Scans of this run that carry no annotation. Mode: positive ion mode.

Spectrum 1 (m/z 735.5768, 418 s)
124.999 3
184.074 69
185.076 5
186.079 3
379.282 100
380.286 22
381.289 5
732.552 12
733.566 6
735.572 5

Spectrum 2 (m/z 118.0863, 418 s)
85.946 10
118.087 100

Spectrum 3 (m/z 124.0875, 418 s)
84.045 8
117.960 8
124.086 100

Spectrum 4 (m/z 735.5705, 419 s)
125.000 4
184.073 100
185.077 2
186.076 2
379.218 3
379.282 56
380.285 8
732.557 18
733.553 8
735.571 14

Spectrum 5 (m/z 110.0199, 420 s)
77.996 12
86.008 16
86.951 8
87.004 100
96.010 74
98.008 27
99.012 13
103.074 14
106.012 33
108.021 14

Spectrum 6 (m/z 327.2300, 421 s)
169.098 11
173.134 16
187.116 14
190.121 12
197.138 11
215.178 12
221.163 14
237.166 12
320.070 17
327.231 100

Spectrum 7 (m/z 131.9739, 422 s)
97.009 29
109.021 25
110.918 14
111.022 42
111.053 38
113.964 100
116.968 22
117.042 43

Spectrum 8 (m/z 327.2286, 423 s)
93.070 6
121.100 5
139.040 6
139.999 7
215.142 6
263.244 8
275.120 6
284.309 9
300.189 8
327.233 100

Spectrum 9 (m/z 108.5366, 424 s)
78.002 41
86.008 79
88.955 30
95.012 51
96.008 100
98.941 35
105.016 37
107.016 26

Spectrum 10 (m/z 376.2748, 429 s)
247.244 11
265.253 16
335.163 12
339.221 11
339.288 15
340.291 12
357.231 17
357.301 12
359.314 7
376.273 100

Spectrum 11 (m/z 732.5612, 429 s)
184.073 14
376.274 5
376.776 2
379.281 100
380.285 15
554.421 2
554.924 2
732.561 2

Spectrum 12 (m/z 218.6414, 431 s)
95.085 15
109.102 10
131.002 20
149.013 27
167.025 16
196.955 8
207.132 100
207.196 8
208.136 11
217.100 6

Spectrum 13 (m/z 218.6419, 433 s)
112.988 16
130.999 14
149.017 34
172.934 14
177.178 13
186.012 12
196.954 20
207.132 100
208.131 22
217.077 10

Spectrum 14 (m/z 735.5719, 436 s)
86.099 2
125.000 4
184.073 85
185.074 4
379.283 100
380.286 22
732.470 2
732.553 19
733.561 6
735.573 6

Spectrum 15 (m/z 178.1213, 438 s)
81.072 16
101.002 10
107.085 12
119.037 12
122.972 15
138.989 9
160.083 14
178.122 100

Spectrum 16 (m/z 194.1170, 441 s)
98.061 10
131.956 8
135.043 44
136.048 10
150.929 12
165.101 12
177.092 7
178.136 8
194.120 100

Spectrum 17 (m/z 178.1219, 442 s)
78.089 9
119.050 39
120.054 7
159.008 7
161.129 9
178.120 100

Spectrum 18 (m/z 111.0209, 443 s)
77.998 29
86.990 31
87.008 25
88.003 23
88.023 41
96.013 29
97.007 24
99.014 100
100.012 34

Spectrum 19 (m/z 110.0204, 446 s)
77.999 37
86.006 37
87.005 100
88.004 23
95.008 28
96.008 71
98.014 27
98.109 38
99.015 35
107.019 50

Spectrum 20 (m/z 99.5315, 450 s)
79.018 28
84.000 22
87.005 89
88.006 72
88.027 22
96.010 25
97.010 100
97.032 22

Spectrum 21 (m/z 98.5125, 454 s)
87.003 75
87.036 28
88.003 17
96.008 100
97.008 27

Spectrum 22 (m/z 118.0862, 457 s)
113.964 3
118.086 100

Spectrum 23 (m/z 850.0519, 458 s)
184.074 39
444.295 17
517.342 15
566.365 15
675.993 28
803.594 15
807.995 100
809.000 15
809.033 14
850.042 49

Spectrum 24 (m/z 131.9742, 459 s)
79.001 53
88.004 100
97.008 38
98.013 88
109.022 47
113.961 40
121.020 53
129.019 55
129.034 50
131.973 43

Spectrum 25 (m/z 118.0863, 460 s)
113.966 10
118.087 100

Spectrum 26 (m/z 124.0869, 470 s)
84.957 3
115.973 4
124.088 100

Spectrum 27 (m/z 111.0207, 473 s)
78.999 29
87.005 99
88.004 35
88.024 22
96.009 100
97.009 93
99.014 92
100.012 47
106.016 42
109.018 64

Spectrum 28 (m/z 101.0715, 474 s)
88.023 7
101.071 100

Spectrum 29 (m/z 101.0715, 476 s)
78.989 18
79.016 13
88.024 15
95.952 12
97.011 13
98.014 15
101.071 100

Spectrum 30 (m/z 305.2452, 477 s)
121.101 12
129.071 7
139.027 15
177.024 8
181.084 7
240.146 15
278.138 11
305.247 100

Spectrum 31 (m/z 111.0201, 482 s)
79.000 11
87.006 100
88.006 54
96.010 69
97.008 16
97.030 15
99.014 20
106.020 29
109.017 32

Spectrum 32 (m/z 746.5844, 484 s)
125.000 3
149.133 4
151.147 3
184.073 100
603.537 3
605.550 33
606.554 6
607.526 4
743.543 3
744.553 9

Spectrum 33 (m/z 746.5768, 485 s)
184.074 100
185.077 7
603.528 4
604.547 4
605.554 55
606.553 14
607.555 5
743.573 5
744.551 15
746.571 34

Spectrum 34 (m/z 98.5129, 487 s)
87.005 100
92.995 83
96.009 71
97.010 57

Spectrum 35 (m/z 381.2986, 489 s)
131.019 10
185.011 9
189.006 22
190.996 11
199.024 12
339.187 14
355.194 11
357.194 24
379.288 10
381.295 100

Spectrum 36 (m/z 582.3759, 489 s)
88.040 21
184.075 30
397.366 100
398.375 24
410.354 13
477.345 36
478.336 21
564.370 17
580.438 52
582.372 63

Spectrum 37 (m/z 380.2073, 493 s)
158.020 14
174.991 14
189.008 19
253.076 22
273.109 16
339.184 28
340.194 16
355.190 18
357.193 100
359.187 35

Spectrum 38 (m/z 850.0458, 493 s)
184.076 48
431.951 18
478.332 17
561.976 17
590.517 17
709.615 16
794.460 15
808.008 100
808.984 25
850.045 91

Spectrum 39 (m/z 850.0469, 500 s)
184.072 18
363.310 15
387.284 13
451.957 16
589.517 13
675.989 15
808.003 100
808.995 36
848.466 18
850.038 47

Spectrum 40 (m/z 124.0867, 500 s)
123.093 28
123.964 3
124.043 7
124.087 100

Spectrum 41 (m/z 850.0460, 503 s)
184.074 23
308.972 13
339.946 14
478.324 12
675.982 27
780.551 18
808.003 100
808.992 12
848.527 25
850.035 19

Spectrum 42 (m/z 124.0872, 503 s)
116.975 5
124.087 100

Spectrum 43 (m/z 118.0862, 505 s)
94.940 12
118.088 100

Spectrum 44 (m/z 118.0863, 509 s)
85.944 4
118.086 100

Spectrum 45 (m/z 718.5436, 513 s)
184.074 100
185.081 10
204.087 50
264.267 13
408.173 12
575.493 8
577.521 61
578.526 20
716.552 10
718.551 23

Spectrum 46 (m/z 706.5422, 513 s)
121.103 2
124.995 3
184.073 100
185.078 12
186.080 4
191.185 2
703.572 13
704.499 2
704.582 9
706.537 9

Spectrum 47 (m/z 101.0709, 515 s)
98.002 18
101.068 100

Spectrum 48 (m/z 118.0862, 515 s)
103.935 4
118.085 100

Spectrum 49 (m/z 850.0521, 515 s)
184.072 44
589.568 16
780.564 21
781.543 16
807.928 17
808.012 100
809.007 38
847.525 16
848.535 26
850.042 70

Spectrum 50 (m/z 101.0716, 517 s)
76.933 5
79.020 17
88.022 5
89.000 8
98.040 6
101.071 100

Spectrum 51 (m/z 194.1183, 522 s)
83.925 11
89.062 7
126.067 8
135.043 26
136.046 10
151.100 12
154.096 6
165.118 8
190.986 6
194.116 100

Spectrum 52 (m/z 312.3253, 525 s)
116.001 62
121.029 62
151.058 72
158.081 69
265.195 64
270.278 100
274.094 72
276.099 72
284.136 90
310.198 59

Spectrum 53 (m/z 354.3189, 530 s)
85.105 10
131.086 10
184.078 12
313.294 12
331.275 17
331.299 25
332.310 18
333.304 21
334.124 18
354.317 100

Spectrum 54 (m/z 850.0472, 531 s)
184.073 35
248.920 15
589.523 14
667.636 13
684.658 22
721.472 17
807.994 100
809.003 13
848.523 26
850.048 67

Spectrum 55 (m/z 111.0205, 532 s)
88.004 71
96.009 52
97.011 100
98.007 65
99.013 26
100.139 27
104.993 33
106.014 80
107.010 41
109.021 41

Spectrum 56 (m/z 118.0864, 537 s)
78.015 14
118.085 100

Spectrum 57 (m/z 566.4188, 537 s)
162.954 15
216.068 17
285.281 16
331.219 20
368.408 16
409.764 19
425.393 68
426.401 25
548.406 37
566.411 100

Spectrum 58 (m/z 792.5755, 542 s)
184.073 100
185.077 17
603.533 8
604.538 13
651.541 5
788.614 17
789.538 6
789.613 10
790.613 6
792.577 8

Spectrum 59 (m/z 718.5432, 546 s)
109.104 8
124.997 7
184.073 100
339.291 7
577.521 51
578.519 20
579.528 8
676.277 7
715.549 6
718.540 32

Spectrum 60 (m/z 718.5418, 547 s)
184.074 100
185.077 9
308.299 7
308.879 7
577.521 77
578.523 32
579.543 8
675.272 7
677.264 7
718.543 24

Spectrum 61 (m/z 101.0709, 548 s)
98.007 13
101.071 100

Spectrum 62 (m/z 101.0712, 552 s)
98.008 12
101.071 100

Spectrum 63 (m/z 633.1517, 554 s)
115.110 4
223.066 9
225.036 5
268.001 5
286.007 3
347.001 4
371.104 6
373.097 10
630.450 5
633.152 100

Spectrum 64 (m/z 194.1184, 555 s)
83.086 10
135.045 51
136.045 7
176.085 8
194.117 100

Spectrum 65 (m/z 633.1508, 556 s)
223.065 5
225.058 4
299.066 6
331.202 4
355.076 5
371.100 4
373.100 5
501.891 4
617.079 3
633.149 100

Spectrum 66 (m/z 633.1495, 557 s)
105.113 8
223.060 10
223.077 12
286.017 11
371.092 9
372.101 13
373.100 8
630.439 9
631.433 9
633.149 100

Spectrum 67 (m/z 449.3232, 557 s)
111.117 8
211.095 10
296.008 9
364.149 10
398.764 8
399.257 9
447.250 8
447.295 13
447.389 14
449.325 100

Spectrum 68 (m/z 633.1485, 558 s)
148.081 7
205.047 6
355.697 7
371.103 8
425.399 6
476.112 6
571.374 7
577.499 6
630.438 11
633.146 100

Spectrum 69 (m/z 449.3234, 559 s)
97.102 5
138.099 5
155.016 7
175.992 5
224.053 5
231.947 5
271.157 8
379.239 7
447.249 5
449.325 100

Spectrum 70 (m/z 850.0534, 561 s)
184.073 36
186.077 20
449.328 24
450.325 19
684.638 18
780.539 23
808.007 100
809.007 17
848.537 18
850.049 57

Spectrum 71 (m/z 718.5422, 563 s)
86.099 2
125.001 5
184.073 100
261.220 3
339.288 3
577.523 41
578.520 19
579.541 5
716.544 8
718.542 22

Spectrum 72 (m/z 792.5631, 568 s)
124.998 4
184.073 100
185.076 13
603.537 7
604.538 8
652.547 4
788.612 14
789.543 4
789.617 17
790.632 5

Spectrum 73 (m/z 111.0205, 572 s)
87.004 8
88.004 61
89.001 10
97.011 78
98.009 9
106.016 100
106.045 6
106.132 5
107.016 11
109.019 24

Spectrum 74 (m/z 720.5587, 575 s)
125.000 4
184.073 100
185.079 4
361.273 3
577.520 17
578.527 14
717.512 3
718.554 9
718.597 6
720.559 24

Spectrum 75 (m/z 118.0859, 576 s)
116.969 10
117.958 11
118.086 100
118.226 4

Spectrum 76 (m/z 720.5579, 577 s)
124.999 4
184.074 100
185.076 9
361.272 2
577.519 11
577.566 2
578.530 10
717.565 2
718.549 6
720.559 20

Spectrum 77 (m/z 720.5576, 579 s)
125.000 3
184.028 2
184.073 100
185.079 3
186.078 2
577.516 16
578.522 8
718.516 4
718.569 8
720.556 16

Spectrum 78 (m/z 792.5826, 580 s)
124.999 7
184.073 100
185.076 10
603.533 5
604.541 6
651.535 4
788.611 14
789.617 15
790.618 5
792.580 7

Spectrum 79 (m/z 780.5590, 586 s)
125.000 4
146.980 3
184.074 100
185.077 3
361.277 2
597.485 2
637.555 2
721.481 2
778.577 3
780.551 8

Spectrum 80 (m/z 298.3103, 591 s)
90.978 7
98.106 5
184.889 5
198.220 5
227.074 5
256.266 7
279.217 7
291.898 7
298.308 100

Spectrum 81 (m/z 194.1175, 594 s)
135.046 19
194.118 100

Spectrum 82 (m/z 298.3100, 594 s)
163.015 11
193.203 19
216.905 13
257.252 13
258.277 11
280.301 11
282.224 11
296.150 14
296.239 9
298.314 100

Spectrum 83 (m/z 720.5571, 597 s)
124.999 8
184.073 100
185.075 5
265.259 2
478.324 1
577.515 6
578.523 4
717.562 2
718.566 7
720.562 25

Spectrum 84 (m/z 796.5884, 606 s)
184.073 100
185.077 7
651.533 7
653.550 16
654.559 7
655.575 7
792.552 6
793.574 14
794.594 23
796.585 31

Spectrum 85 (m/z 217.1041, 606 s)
121.095 6
147.093 6
160.087 6
161.937 4
174.896 6
176.051 10
176.084 8
177.115 6
193.008 10
217.102 100

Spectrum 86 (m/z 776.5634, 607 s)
125.000 11
146.980 10
184.073 100
361.275 8
385.271 10
597.488 9
637.557 11
638.564 8
774.566 26
776.558 22

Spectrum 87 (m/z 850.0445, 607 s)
184.073 52
239.236 17
512.223 15
587.501 15
684.651 17
685.627 19
780.570 14
808.004 100
808.991 26
850.053 52

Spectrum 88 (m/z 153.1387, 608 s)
152.084 8
152.116 20
152.950 6
153.064 5
153.101 16
153.137 100

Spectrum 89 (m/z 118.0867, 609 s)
116.966 13
117.959 18
117.986 4
118.087 100

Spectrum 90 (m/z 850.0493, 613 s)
184.073 98
305.987 25
667.640 20
685.641 35
781.556 21
782.560 24
807.997 100
809.007 29
846.628 20
850.053 58

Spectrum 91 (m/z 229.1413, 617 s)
108.040 7
143.060 15
159.972 12
172.066 18
186.975 13
200.972 25
211.130 12
229.144 100

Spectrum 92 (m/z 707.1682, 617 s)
149.043 7
184.073 42
223.064 6
301.059 6
339.295 7
340.285 7
643.531 5
703.558 18
704.575 10
707.171 100

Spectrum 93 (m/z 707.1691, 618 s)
124.999 6
184.072 39
299.084 5
355.067 4
373.095 13
447.117 10
703.585 7
704.562 8
705.496 4
707.170 100

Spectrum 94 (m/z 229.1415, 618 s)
107.060 7
128.951 7
149.095 11
184.887 9
210.147 5
229.139 100

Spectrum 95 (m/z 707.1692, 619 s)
184.073 20
225.044 6
299.056 7
340.298 6
365.277 6
371.099 8
563.532 8
703.569 9
704.572 8
707.171 100

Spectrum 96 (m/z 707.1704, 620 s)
184.072 44
299.058 9
340.291 29
372.107 11
373.099 8
563.538 10
703.544 12
703.577 8
704.560 16
707.169 100

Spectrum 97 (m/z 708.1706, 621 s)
184.074 100
239.236 7
340.289 11
341.300 9
373.103 7
579.982 9
704.574 10
705.567 13
706.534 21
708.173 77

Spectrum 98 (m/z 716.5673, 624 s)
184.073 69
252.269 20
264.268 94
265.273 21
282.278 13
518.491 28
536.502 50
537.508 20
698.557 100
699.559 34

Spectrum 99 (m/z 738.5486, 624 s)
125.003 5
184.073 83
185.076 5
311.256 7
597.490 15
598.490 11
603.533 4
734.580 6
735.574 8
738.549 100

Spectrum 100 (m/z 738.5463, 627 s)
146.979 4
184.073 95
269.237 3
330.290 4
597.490 17
598.488 8
682.480 4
734.570 6
735.575 17
738.548 100

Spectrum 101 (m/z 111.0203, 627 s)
76.024 16
87.005 20
96.008 15
97.010 100
98.007 20
100.012 13
103.089 12
106.015 53
109.019 49
111.021 28

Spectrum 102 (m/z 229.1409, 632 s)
145.961 16
149.069 7
155.974 14
165.962 5
175.132 12
183.091 7
184.890 8
191.008 10
229.140 100

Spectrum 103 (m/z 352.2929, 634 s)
86.096 8
124.998 6
184.073 100
185.074 5
264.266 62
265.273 12
333.254 6
343.287 48
343.788 20
344.285 9

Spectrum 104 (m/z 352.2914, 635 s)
114.968 7
157.804 6
184.074 100
185.078 8
224.166 6
256.267 11
264.269 98
265.271 14
343.289 21
343.783 10

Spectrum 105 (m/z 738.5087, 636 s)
131.085 6
184.073 93
185.078 8
311.256 6
313.274 21
597.487 100
598.492 52
735.492 9
735.580 12
738.512 74

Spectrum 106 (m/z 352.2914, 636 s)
82.065 7
95.084 6
113.136 5
125.002 10
184.073 100
256.255 8
264.270 56
265.271 27
343.293 12
343.789 6

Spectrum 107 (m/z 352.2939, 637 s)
124.999 8
152.082 4
184.073 100
185.075 9
264.267 55
265.272 12
312.330 4
332.212 3
343.287 13
343.788 11

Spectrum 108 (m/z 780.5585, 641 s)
86.097 3
124.999 3
146.983 4
184.073 100
185.077 5
361.273 4
637.558 3
778.545 2
778.575 3
780.558 18

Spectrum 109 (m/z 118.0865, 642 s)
104.938 5
118.088 100

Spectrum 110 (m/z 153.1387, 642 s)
152.084 15
152.122 6
153.062 10
153.099 12
153.138 100

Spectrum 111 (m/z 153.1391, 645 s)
79.021 5
109.065 5
125.088 6
143.974 5
153.139 100

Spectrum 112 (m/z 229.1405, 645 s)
148.089 6
155.975 10
160.040 9
172.080 6
187.928 8
189.112 4
229.143 100

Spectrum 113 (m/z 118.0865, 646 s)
94.948 9
118.086 100

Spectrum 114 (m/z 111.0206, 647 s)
79.044 13
88.003 60
89.003 14
90.054 14
97.010 40
98.008 17
105.989 14
106.015 100
107.013 28
109.018 49

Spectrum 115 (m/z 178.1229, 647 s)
119.049 45
138.089 14
158.966 7
178.120 100

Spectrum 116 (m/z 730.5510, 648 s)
124.999 3
184.073 100
185.076 5
339.289 17
340.297 4
390.276 3
589.552 2
726.553 2
727.561 5
728.559 7

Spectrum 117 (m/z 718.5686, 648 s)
125.001 8
184.073 100
264.269 13
518.504 7
536.505 8
538.517 11
556.534 7
577.521 8
698.548 7
718.574 12

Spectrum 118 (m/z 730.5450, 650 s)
125.000 4
184.074 100
185.077 5
339.288 17
340.293 5
390.278 4
392.295 4
588.547 2
728.558 8
730.541 38

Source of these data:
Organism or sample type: Mus musculus
Acquired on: maXis
Preparation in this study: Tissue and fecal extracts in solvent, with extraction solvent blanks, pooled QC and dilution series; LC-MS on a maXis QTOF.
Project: CalTech murine model autism study
Tags: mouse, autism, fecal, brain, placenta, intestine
